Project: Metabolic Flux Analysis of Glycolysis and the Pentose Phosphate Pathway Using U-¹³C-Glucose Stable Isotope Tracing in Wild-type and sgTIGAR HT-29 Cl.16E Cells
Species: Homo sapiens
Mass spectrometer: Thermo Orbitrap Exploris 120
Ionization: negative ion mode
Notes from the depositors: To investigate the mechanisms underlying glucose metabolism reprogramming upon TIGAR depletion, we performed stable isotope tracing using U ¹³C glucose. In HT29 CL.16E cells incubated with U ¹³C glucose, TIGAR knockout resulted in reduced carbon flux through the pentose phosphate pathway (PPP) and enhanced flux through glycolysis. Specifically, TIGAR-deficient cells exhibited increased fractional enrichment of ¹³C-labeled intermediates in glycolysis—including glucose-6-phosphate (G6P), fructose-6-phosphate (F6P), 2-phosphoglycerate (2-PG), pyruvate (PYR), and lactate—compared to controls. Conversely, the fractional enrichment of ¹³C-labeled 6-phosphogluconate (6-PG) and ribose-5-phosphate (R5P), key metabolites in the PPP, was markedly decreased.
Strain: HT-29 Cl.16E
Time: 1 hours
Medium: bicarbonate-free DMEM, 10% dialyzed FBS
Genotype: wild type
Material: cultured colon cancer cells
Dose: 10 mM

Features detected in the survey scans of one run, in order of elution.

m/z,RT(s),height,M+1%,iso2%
711.023,375,4.8e5,40,19
607.924,375,4.4e5,36,25
591.993,375,4.2e5,-,-
590.989,375,4.2e5,-,-
312.464,375,3.2e5,49,-
603.957,375,2.8e5,-,-
296.882,375,2.7e5,-,-
786.472,375,2.7e5,90,-
135.044,375,2.5e5,-,-
609.961,375,1.8e6,30,-
530.466,375,1.7e6,75,-
202.079,375,1.5e6,14,-
508.998,375,1.3e6,-,-
431.039,375,1.3e6,31,8
549.940,375,1.1e6,31,14
415.931,375,1.1e6,18,14
195.033,375,9.4e5,-,-
466.002,375,7.8e5,24,-
783.965,375,5.9e5,96,-
545.969,375,4.9e5,26,17
266.982,375,4.0e5,33,-
278.872,375,3.9e5,-,-
669.970,375,3.9e5,-,-
562.906,375,3.3e5,-,-
397.920,375,1.9e6,-,-
532.974,375,1.0e6,40,-
781.456,375,1.0e6,76,-
203.087,375,1.0e6,-,-
538.948,375,8.1e5,51,-
794.952,375,6.5e5,89,-
625.935,375,6.1e5,29,-
1034.953,375,4.2e5,48,35
304.471,375,3.8e5,34,-
264.980,375,3.2e5,-,-
508.011,375,3.0e5,-,-
346.056,375,2.9e5,-,-
265.148,375,2.8e5,-,-
88.040,375,2.8e5,-,-
805.943,375,2.8e5,103,-
399.918,375,2.5e5,-,-
576.947,375,2.3e5,48,-
471.019,375,1.9e5,-,-
510.002,376,9.1e5,-,-
792.444,376,8.1e5,81,-
565.955,376,5.1e5,18,-
803.435,376,4.7e5,66,-
541.457,376,4.0e5,47,-
272.481,376,2.3e5,-,-
521.990,376,2.2e5,68,-
807.444,376,2.0e5,38,-
595.996,376,2.0e5,-,-
217.003,376,1.5e6,-,-
590.979,376,4.8e5,-,-
130.087,376,3.3e5,-,-
235.974,376,2.7e5,-,-
816.935,376,2.2e5,79,-
158.939,376,2.2e5,-,-
535.948,376,1.9e5,-,-
115.004,376,1.2e6,-,-
264.478,376,5.6e5,-,-
614.978,376,4.9e5,36,-
689.054,376,2.5e5,-,-
785.467,376,2.5e5,-,-
543.944,376,2.4e5,-,-
265.482,376,2.3e5,-,-
514.014,376,2.0e5,-,-
814.928,376,1.8e5,79,-
196.036,376,1.6e6,-,-
532.987,376,5.0e5,32,-
539.948,376,3.0e5,46,-
611.958,377,2.4e5,-,-
541.958,377,2.0e5,93,-
197.040,377,1.3e6,-,-
196.895,377,4.9e5,-,-
528.974,377,4.0e5,24,-
814.427,377,2.1e5,-,-
806.943,377,1.9e5,-,-
116.026,377,6.8e5,-,-
691.964,377,2.4e5,-,-
168.989,378,9.0e5,-,-
476.519,378,4.9e5,-,-
115.022,378,7.1e5,-,-
196.895,378,6.7e5,-,-
74.025,378,1.8e5,-,-
96.970,378,8.7e5,-,-
932.077,378,1.9e5,53,-
196.036,378,1.8e6,-,-
195.033,378,1.2e6,-,-
168.989,378,8.3e5,-,-
304.061,378,5.0e5,-,-
129.019,378,3.2e5,-,-
85.029,378,3.0e5,-,-
88.040,378,2.7e5,-,-
477.020,378,1.9e5,63,-
193.026,379,1.8e6,-,-
197.040,379,1.4e6,-,-
115.004,379,1.2e6,-,-
173.009,379,6.6e5,-,-
114.019,379,4.2e5,-,-
954.055,379,2.2e5,-,-
741.007,379,2.0e5,62,-
141.017,379,1.2e6,-,-
112.052,379,7.8e5,-,-
194.030,379,5.8e5,-,-
87.009,379,4.7e5,-,-
272.089,379,2.5e5,-,-
447.063,379,1.4e6,13,10
487.510,379,1.9e5,41,-
185.057,379,1.8e5,-,-
229.047,380,1.8e6,9,-
254.991,380,9.9e5,8,-
192.023,380,8.2e5,-,-
247.057,380,6.8e5,14,-
113.036,380,2.6e5,-,-
88.988,380,8.0e5,-,-
114.019,380,4.4e5,-,-
469.045,380,4.1e5,-,-
549.952,380,6.0e5,-,-
236.988,380,4.2e5,-,-
96.970,381,8.3e5,-,-
294.993,381,4.4e5,-,-
288.950,381,4.1e5,-,-
303.083,381,9.6e5,12,-
168.989,382,8.1e5,-,-
88.988,382,8.0e5,-,-
112.052,382,7.2e5,-,-
317.099,382,5.1e5,13,-
171.911,382,3.9e5,-,-
194.906,383,1.3e6,-,-
195.033,383,6.8e5,-,-
146.966,383,2.9e5,-,-
197.040,384,6.8e5,-,-
243.062,384,2.0e5,-,-
376.043,384,8.6e5,10,6
135.021,384,4.6e5,-,-
275.089,384,4.5e5,15,-
398.025,384,4.5e5,10,-
115.004,384,1.3e6,-,-
168.989,384,8.4e5,-,-
134.895,384,5.1e5,-,-
271.057,385,5.5e5,12,-
89.024,385,4.3e5,-,-
423.993,385,2.4e5,14,-
402.011,385,1.4e6,11,3
194.906,386,1.7e6,-,-
610.090,386,9.2e5,16,4
78.959,386,6.3e5,-,-
632.072,386,1.9e5,16,-
168.989,386,7.8e5,-,-
272.883,386,2.6e5,-,-
195.906,386,2.8e5,-,-
143.991,387,2.5e5,-,-
141.017,387,1.8e6,-,-
116.929,387,7.2e5,-,-
146.966,387,9.3e5,-,-
168.989,388,7.9e5,-,-
620.020,389,1.4e6,16,4
764.050,389,9.3e5,24,7
663.984,389,2.3e5,19,-
195.033,389,2.5e5,-,-
282.958,389,2.4e5,-,-
305.023,390,1.9e5,-,-
88.988,390,3.6e5,-,-
194.906,390,1.6e6,-,-
116.929,390,7.1e5,-,-
78.959,390,7.4e5,-,-
112.012,390,7.3e5,-,-
196.036,390,7.2e5,-,-
192.023,390,6.4e5,-,-
173.009,390,5.0e5,-,-
88.040,390,2.1e5,-,-
197.040,391,1.0e6,-,-
129.019,391,3.3e5,-,-
646.885,391,1.8e5,-,-
113.015,391,1.9e6,-,-
78.959,391,1.2e6,-,-
114.019,391,7.3e5,-,-
192.023,392,1.9e6,-,-
173.009,392,1.4e6,-,-
87.009,392,9.7e5,-,-
168.989,392,9.4e5,-,-
115.022,392,7.7e5,-,-
129.019,392,6.5e5,-,-
175.016,392,5.2e5,-,-
85.029,392,4.7e5,-,-
548.907,392,3.9e5,12,-
630.911,392,1.8e5,-,-
297.000,392,8.1e5,11,23
610.113,392,4.4e5,-,-
372.971,392,3.1e5,-,-
790.886,392,2.2e5,-,-
526.925,392,1.3e6,-,-
293.997,392,6.1e5,-,-
337.040,392,5.0e5,-,-
88.040,392,2.8e5,-,-
134.047,393,4.4e5,-,-
520.917,393,3.4e5,-,-
624.888,393,2.5e5,29,-
296.004,393,2.0e5,-,-
505.935,393,1.9e5,-,-
509.960,393,3.5e5,-,-
73.030,393,1.2e6,-,-
410.914,393,9.5e5,18,13
746.919,393,4.8e5,56,-
779.891,393,3.9e5,59,-
323.029,393,2.7e5,-,-
602.907,393,2.6e5,22,-
1032.866,393,2.4e5,54,-
580.929,393,2.1e5,-,-
505.932,393,2.1e5,-,-
966.930,393,2.0e5,-,-
757.910,393,7.3e5,31,-
515.929,393,6.0e5,38,-
608.915,393,4.9e5,26,-
408.012,393,4.5e5,-,-
496.454,393,3.7e5,-,-
202.026,393,2.9e5,22,-
999.893,393,2.6e5,-,-
523.916,393,2.0e5,54,-
1021.874,393,2.0e5,81,-
99.009,393,1.8e5,-,-
78.959,394,1.8e6,-,-
586.934,394,1.0e6,28,-
217.003,394,9.9e5,9,-
526.913,394,8.5e5,26,14
542.928,394,4.2e5,17,-
252.960,394,4.2e5,-,-
768.901,394,4.0e5,61,-
1010.883,394,3.4e5,66,23
988.903,394,3.2e5,42,-
758.410,394,2.8e5,80,-
254.470,394,2.5e5,-,-
461.925,394,2.0e5,-,-
392.903,394,1.8e6,15,14
504.931,394,8.0e5,32,-
569.969,394,5.8e5,25,-
141.017,394,1.4e6,-,-
196.895,394,2.9e5,-,-
442.975,394,2.0e5,-,-
112.052,395,7.4e5,-,-
157.014,395,1.1e6,9,-
175.016,395,3.7e5,-,-
580.019,395,3.0e5,45,-
832.995,395,2.5e5,56,-
811.013,396,3.9e5,85,-
822.006,396,3.5e5,61,-
800.022,396,2.8e5,49,-
175.025,396,1.4e6,7,-
157.014,396,1.1e6,9,-
175.016,396,5.6e5,-,-
875.107,396,3.4e5,75,-
897.089,396,2.3e5,69,-
558.038,396,1.4e6,35,8
554.123,396,6.6e5,21,-
886.099,396,3.0e5,76,-
178.026,396,2.0e5,-,-
115.022,397,1.2e6,-,-
116.026,397,1.1e6,-,-
569.029,397,4.8e5,63,-
130.023,397,2.4e5,-,-
174.013,397,2.1e5,-,-
580.521,397,2.0e5,-,-
87.009,397,1.3e6,-,-
114.019,397,1.1e6,-,-
175.016,397,6.1e5,-,-
306.568,397,5.6e5,52,-
864.116,397,4.6e5,70,34
876.107,397,3.7e5,35,-
615.158,397,8.8e5,-,-
316.060,397,7.3e5,33,-
85.029,397,6.8e5,-,-
558.539,397,6.7e5,73,-
353.004,397,2.8e5,-,-
636.137,397,2.6e5,62,-
853.129,397,1.9e5,84,-
876.607,397,1.9e5,69,-
128.035,397,9.8e5,9,-
615.144,397,7.9e5,-,-
86.033,397,2.3e5,-,-
864.617,397,2.2e5,146,-
560.546,397,2.1e5,-,-
210.088,397,2.1e5,-,-
173.009,398,1.8e6,-,-
202.079,398,1.2e6,17,-
254.078,398,9.3e5,12,12
143.046,398,5.4e5,-,-
201.071,398,3.7e5,-,-
131.026,398,2.1e5,-,-
195.031,398,1.8e5,-,-
177.023,398,1.8e5,-,-
296.063,398,9.1e5,28,-
203.087,398,7.5e5,-,-
482.102,398,3.3e5,-,-
616.163,398,2.7e5,42,-
74.025,398,2.5e5,-,-
135.021,398,2.4e5,-,-
179.046,398,2.1e5,-,-
286.050,398,1.9e5,-,-
634.130,398,1.8e6,-,-
129.019,398,8.8e5,-,-
130.999,398,4.5e5,-,-
70.348,398,3.5e5,-,-
88.012,398,3.4e5,-,-
194.030,399,1.3e6,-,-
175.016,399,5.2e5,17,-
168.989,399,1.1e6,-,-
649.101,399,5.7e5,-,-
333.029,399,5.6e5,26,-
254.982,399,2.6e5,-,-
635.120,399,4.5e5,-,-
130.087,399,3.1e5,-,-
281.037,399,2.2e5,-,-
667.064,399,1.6e6,28,45
114.019,399,9.4e5,-,-
635.134,399,8.7e5,-,-
671.083,399,3.1e5,-,-
147.030,399,2.1e5,-,-
86.033,399,2.0e5,-,-
96.970,400,5.1e5,-,-
89.024,400,4.5e5,-,-
88.040,400,3.0e5,-,-
334.026,400,2.4e5,28,-
361.996,400,2.2e5,-,-
689.046,400,2.8e5,-,-
101.061,400,3.0e5,-,-
693.065,400,1.9e5,34,-
677.090,400,9.5e5,24,14
236.988,400,2.5e5,-,-
135.021,400,2.3e5,-,-
775.068,400,2.1e5,27,-
88.012,400,1.9e5,-,-
443.021,401,2.7e5,-,-
759.094,401,2.5e5,-,-
753.086,401,2.2e5,-,-
526.925,401,3.4e5,11,-
447.034,402,3.1e5,27,-
463.999,402,3.0e5,14,-
189.040,403,7.2e5,9,-
78.959,403,6.7e5,-,-
195.033,403,2.0e5,-,-
146.966,404,8.9e5,-,-
195.906,404,2.8e5,-,-
143.991,404,2.5e5,-,-
116.929,405,7.4e5,-,-
113.015,405,5.4e5,-,-
194.030,405,3.4e5,-,-
474.064,406,4.2e5,-,-
88.040,406,2.4e5,-,-
135.021,406,2.1e5,-,-
196.036,406,1.3e6,-,-
173.009,406,7.5e5,-,-
175.016,406,2.7e5,-,-
308.978,406,2.2e5,-,-
196.036,407,1.6e6,-,-
197.040,407,1.3e6,-,-
112.012,407,1.2e6,-,-
113.016,407,9.8e5,-,-
312.950,407,9.4e5,5,-
115.022,407,5.9e5,-,-
114.019,407,4.9e5,-,-
85.029,407,4.2e5,-,-
295.984,407,2.8e5,-,-
622.991,407,1.5e6,17,6
168.989,407,9.3e5,-,-
629.011,407,3.2e5,-,-
293.997,407,3.1e5,-,-
465.982,407,2.7e5,-,-
323.029,407,3.4e5,-,-
113.024,407,2.3e5,-,-
196.895,407,2.2e5,-,-
197.040,408,1.1e6,-,-
116.026,408,5.7e5,-,-
134.895,408,5.5e5,-,-
607.029,408,4.9e5,16,-
644.972,408,4.6e5,19,-
129.019,408,4.3e5,-,-
372.971,408,2.5e5,-,-
638.965,408,2.5e5,25,-
584.044,408,3.1e5,-,-
612.000,408,2.7e5,-,-
294.993,408,1.2e6,10,28
337.040,408,2.4e5,-,-
639.140,408,2.2e5,-,-
726.975,408,2.1e5,29,-
112.052,409,6.8e5,-,-
195.033,409,1.4e6,-,-
113.016,409,9.5e5,-,-
87.009,409,6.1e5,-,-
203.087,409,2.5e5,-,-
474.982,409,2.2e5,-,-
419.997,409,1.8e5,24,-
78.959,409,1.1e6,-,-
175.016,409,3.8e5,-,-
516.928,409,2.6e5,-,-
535.085,409,2.1e5,-,-
173.009,409,1.1e6,-,-
393.011,409,9.7e5,15,6
499.976,409,6.3e5,-,-
499.963,409,6.1e5,23,11
414.980,409,3.4e5,-,-
